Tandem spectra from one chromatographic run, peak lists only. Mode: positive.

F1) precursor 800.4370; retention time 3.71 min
strong (>30%): 343.166 397.181 645.340 800.440
medium (5-30%): 357.180 398.179 465.223 466.239 522.265 534.281 592.327 646.336 687.087 798.439

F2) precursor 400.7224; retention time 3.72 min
strong (>30%): 154.098 166.089 210.122 291.172 338.178 343.165
medium (5-30%): 95.062 112.088 301.159 329.183 338.681 339.167 391.721 400.723

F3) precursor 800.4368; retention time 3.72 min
strong (>30%): 397.179 398.179 645.331 798.417 800.441
medium (5-30%): 210.123 216.104 234.115 337.148 343.170 381.181 382.182 534.281 657.342

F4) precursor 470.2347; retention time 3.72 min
strong (>30%): 345.146 470.233
medium (5-30%): 173.071 226.043 227.117 258.134 267.120 268.093 344.157 344.178 346.150 377.696 429.214 468.234

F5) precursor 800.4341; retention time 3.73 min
strong (>30%): 343.166 397.180 645.336 798.422 800.437
medium (5-30%): 154.101 216.104 342.155 367.172 379.161 387.218 395.169 398.182 646.330

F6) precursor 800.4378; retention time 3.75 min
strong (>30%): 645.329 800.440
medium (5-30%): 154.100 210.124 301.157 343.167 381.180 397.183 398.182 589.293 591.321 646.325 782.416 798.422

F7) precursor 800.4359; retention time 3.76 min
strong (>30%): 154.100 343.167 645.333 800.437
medium (5-30%): 234.111 301.158 367.158 397.175 398.181 505.261 521.242 522.260 657.337 782.441

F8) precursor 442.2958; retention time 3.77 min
strong (>30%): 442.294
medium (5-30%): 181.983 261.141 267.180 285.135 290.168 320.157 341.106 364.966 377.105 404.754 406.210 413.066 426.254

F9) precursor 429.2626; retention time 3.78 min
strong (>30%): 429.264
medium (5-30%): 110.061 161.134 210.084 212.103 259.189 271.159 305.125 334.692 409.257 419.113 419.147 422.237
weak (<5%): 211.143

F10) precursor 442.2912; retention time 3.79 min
strong (>30%): 442.297
medium (5-30%): 130.066 141.002 154.097 180.101 242.784 270.291 275.998 291.179 301.161 314.116 320.140 423.145 427.909

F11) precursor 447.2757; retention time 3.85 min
strong (>30%): 120.082 154.928 218.102 244.989 267.165 284.913 296.065 300.072 303.169 359.156 369.228 403.081 435.704 445.232

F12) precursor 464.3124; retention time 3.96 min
strong (>30%): 464.313
medium (5-30%): 154.098 207.085 306.127 309.108 355.263 405.270 446.313
weak (<5%): 180.097 264.035 271.115 325.918 386.185 422.306

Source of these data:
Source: Homo sapiens
MS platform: impact
Study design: Fecal metabolomics of healthy rural infants sampled repeatedly over a series of study visits in a legume supplementation study. The design supports comparing metabolite profiles across study days within the same infants.
Preparation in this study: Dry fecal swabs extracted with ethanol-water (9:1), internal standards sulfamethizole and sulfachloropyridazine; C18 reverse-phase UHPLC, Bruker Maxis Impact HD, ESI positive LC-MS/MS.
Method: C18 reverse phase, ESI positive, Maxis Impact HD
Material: feces
Time: day 2
Extract: ethanol-water (9:1)
Clinical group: healthy
Title: Malawi Legume Study
